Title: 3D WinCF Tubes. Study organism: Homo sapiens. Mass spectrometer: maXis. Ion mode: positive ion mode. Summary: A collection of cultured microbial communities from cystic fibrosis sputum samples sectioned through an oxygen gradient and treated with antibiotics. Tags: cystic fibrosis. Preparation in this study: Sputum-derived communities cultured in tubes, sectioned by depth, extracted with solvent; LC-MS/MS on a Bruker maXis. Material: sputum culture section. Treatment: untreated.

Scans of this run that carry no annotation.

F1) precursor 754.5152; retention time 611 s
**s (over 20%)** 87.0404; 145.0819; 184.0708; 200.1174; 203.1257; 204.1303; 234.1731; 261.1645; 398.7767; 493.3278; 752.5225
**m (5 to 20%)** 88.0448; 117.0880; 164.0052; 271.8254; 345.1512; 707.5035; 752.4713

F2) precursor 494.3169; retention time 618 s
**s (over 20%)** 253.0395; 309.1042; 365.1651
**m (5 to 20%)** 91.0556; 119.0853; 133.0850; 147.1133; 155.1414; 254.0421; 310.1095; 327.1333; 328.1156; 366.1812; 396.3867; 423.2211; 429.2913; 439.2474; 478.4881

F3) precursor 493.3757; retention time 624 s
**s (over 20%)** 405.3244; 406.3281; 433.3192; 451.3306; 452.3356
**m (5 to 20%)** 182.1625; 207.0991; 297.2879; 309.0978; 336.3642; 382.3647; 405.3801; 407.3297; 434.3243; 436.3156; 453.3348; 491.1573; 493.3773

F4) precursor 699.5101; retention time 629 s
**s (over 20%)** 184.0724; 260.1624
**m (5 to 20%)** 81.9004; 119.0845; 157.1215; 175.1287; 184.1129; 200.1250; 203.1294; 215.1656; 233.1718; 261.1688; 262.1722; 273.2051; 307.1725; 685.5800; 697.5013; 699.5021

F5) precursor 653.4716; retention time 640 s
**s (over 20%)** 653.4711
**m (5 to 20%)** 121.0938; 154.1278; 184.0726; 263.2350; 264.2636; 279.2446; 282.2754; 299.3035; 309.2764; 313.2751; 319.2102; 325.2803; 341.1884; 385.1789; 481.3778; 591.4950; 650.4929

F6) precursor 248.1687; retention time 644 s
**s (over 20%)** 124.0847; 148.0809; 175.0594
**m (5 to 20%)** 104.0448; 114.0398; 117.0528; 121.0831; 125.0888; 130.0611; 146.0600; 147.0864; 149.1077; 161.0681; 162.1067; 189.0758; 189.1142; 203.1082; 246.1408

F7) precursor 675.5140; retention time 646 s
**s (over 20%)** 673.4958; 673.5436; 675.5145
**m (5 to 20%)** 88.0418; 99.1100; 111.0385; 151.1020; 151.1436; 153.0141; 174.1418; 187.1410; 227.1833; 268.2350; 279.1831; 333.2047; 615.4927; 617.5103; 663.4543

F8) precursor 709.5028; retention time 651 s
**s (over 20%)** 641.5140; 642.5164; 643.5291; 675.5328; 707.4460
**m (5 to 20%)** 90.9727; 164.0170; 203.1313; 219.2110; 232.1287; 233.2294; 339.3058; 341.3027; 523.4396; 549.5043; 565.5234; 663.4862; 709.5082

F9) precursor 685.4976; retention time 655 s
**s (over 20%)** 615.4987; 616.5016
**m (5 to 20%)** 99.0807; 117.0895; 119.0878; 169.1550; 223.0627; 277.2148; 304.2844; 327.2276; 341.3364; 379.2224; 429.3253; 497.2712; 545.4687; 599.5061; 617.5025; 645.4356

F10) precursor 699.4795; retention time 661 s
**s (over 20%)** 184.0737; 264.2646; 631.4853; 697.4987
**m (5 to 20%)** 80.9435; 129.0500; 145.0813; 164.0206; 191.1440; 242.8275; 265.2699; 284.1884; 329.1609; 414.3286; 641.5112; 642.5112; 659.6122; 697.3885

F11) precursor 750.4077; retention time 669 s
**s (over 20%)** 709.3811; 710.3875; 711.3832
**m (5 to 20%)** 87.0431; 164.0045; 184.0727; 615.4949; 712.3849
**w (up to 5%)** 713.3828; 747.6819; 750.4103

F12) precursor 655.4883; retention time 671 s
**s (over 20%)** 121.0992; 588.5320; 655.4910
**m (5 to 20%)** 108.0859; 111.1140; 113.0925; 152.0296; 175.0901; 188.0995; 262.2184; 317.1993; 319.2284; 335.2588; 340.3038; 421.4229; 589.5256; 603.5309; 653.1985

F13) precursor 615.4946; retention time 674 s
**s (over 20%)** 282.1841; 615.4954
**m (5 to 20%)** 109.1072; 123.0375; 170.1564; 205.1325; 242.1832; 258.2498; 264.2693; 286.2190; 313.2741; 337.2705; 339.3025; 361.2672; 369.3486; 577.5379; 613.3085; 613.5153

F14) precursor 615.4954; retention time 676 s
**s (over 20%)** 169.1235; 179.1381; 264.2644; 265.2063; 337.2801; 360.2517; 571.4822; 615.4940
**m (5 to 20%)** 119.0852; 135.1154; 184.1131; 191.9967; 269.2032; 307.2696; 315.2801; 323.2472; 429.1840; 486.3061

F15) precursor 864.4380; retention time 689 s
**s (over 20%)** 87.0450; 119.0831; 212.0957; 247.0869; 260.1714; 389.1849; 429.2433; 575.2833; 864.4371
**m (5 to 20%)** 105.9453; 107.1210; 157.1237; 203.1326; 230.1448; 262.0820; 294.9384; 428.2549; 641.5064

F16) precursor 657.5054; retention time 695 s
**s (over 20%)** 263.2263; 313.2729; 317.2016; 341.3050; 655.4944; 657.5098
**m (5 to 20%)** 89.0559; 131.0677; 187.1386; 228.1346; 272.1601; 308.3351; 312.2907; 334.3531; 338.2904; 377.2653; 455.4543; 541.0149

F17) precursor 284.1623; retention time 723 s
**s (over 20%)** 146.0597; 174.0533; 175.0602; 186.0534; 188.0698; 200.0662
**m (5 to 20%)** 48.9126; 115.0522; 132.0433; 133.0595; 147.0691; 162.0505; 184.0744; 185.0880; 187.0535; 189.0724; 202.0852; 239.1023

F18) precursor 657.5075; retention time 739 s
**s (over 20%)** 587.4660; 657.5092
**m (5 to 20%)** 107.0780; 133.0877; 211.1303; 243.1534; 260.1565; 303.3074; 317.2064; 341.3047; 355.3008; 362.3387; 369.9617; 464.2283; 525.3044; 531.2580; 588.4661; 591.5068

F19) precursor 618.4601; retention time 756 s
**s (over 20%)** 560.5023; 561.5051
**m (5 to 20%)** 105.0673; 159.0710; 161.1260; 201.1579; 222.1453; 277.2110; 291.2222; 442.9203; 475.3264; 562.5002; 571.5922; 574.3998; 615.5321; 615.5833; 616.4745; 616.5952

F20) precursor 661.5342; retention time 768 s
**s (over 20%)** 439.2083; 495.2658; 551.3290; 552.3343; 607.3963; 608.3966; 659.5198
**m (5 to 20%)** 95.0828; 108.0797; 264.2635; 306.1866; 375.2479; 379.2519; 496.2674; 558.8072; 593.4952; 628.6003; 659.5930

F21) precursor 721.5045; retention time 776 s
**s (over 20%)** 577.5132; 578.5178; 685.4312
**m (5 to 20%)** 95.0800; 133.0844; 200.1263; 313.2722; 495.2756; 551.3217; 579.5265; 607.3918; 608.3987; 663.4598; 664.4501; 685.5351; 686.4368
**w (up to 5%)** 266.2715; 580.5356

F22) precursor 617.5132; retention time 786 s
**s (over 20%)** 617.5097
**m (5 to 20%)** 123.1196; 124.0389; 189.1268; 211.0840; 226.9553; 264.2581; 299.0363; 341.3033; 345.8911; 422.7643; 443.4149; 490.2918; 520.2908; 531.3311; 601.4401; 614.5964; 615.5735

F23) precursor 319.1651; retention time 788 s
**s (over 20%)** 213.1129; 319.1656
**m (5 to 20%)** 95.0809; 107.0582; 107.0818; 145.8796; 170.0735; 198.0710; 216.0921; 236.1067; 237.1110; 238.1054; 243.0876; 260.1602; 276.1222; 278.1357; 279.1403; 287.1180

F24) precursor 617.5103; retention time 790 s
**s (over 20%)** 617.5121
**m (5 to 20%)** 82.9543; 87.0449; 101.0671; 112.0801; 121.1003; 135.1153; 185.1720; 248.1721; 250.3030; 266.8403; 284.1947; 288.1056; 307.1231; 335.2657; 340.2895; 385.2491; 428.7597

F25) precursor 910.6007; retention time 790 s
**s (over 20%)** 162.0749; 313.2702; 577.5192; 578.5209
**m (5 to 20%)** 100.8714; 124.0839; 163.0752; 245.1592; 247.1661; 317.1358; 339.2870; 575.5018; 578.6852; 579.5289; 647.5159; 725.5555; 725.6117; 741.5211
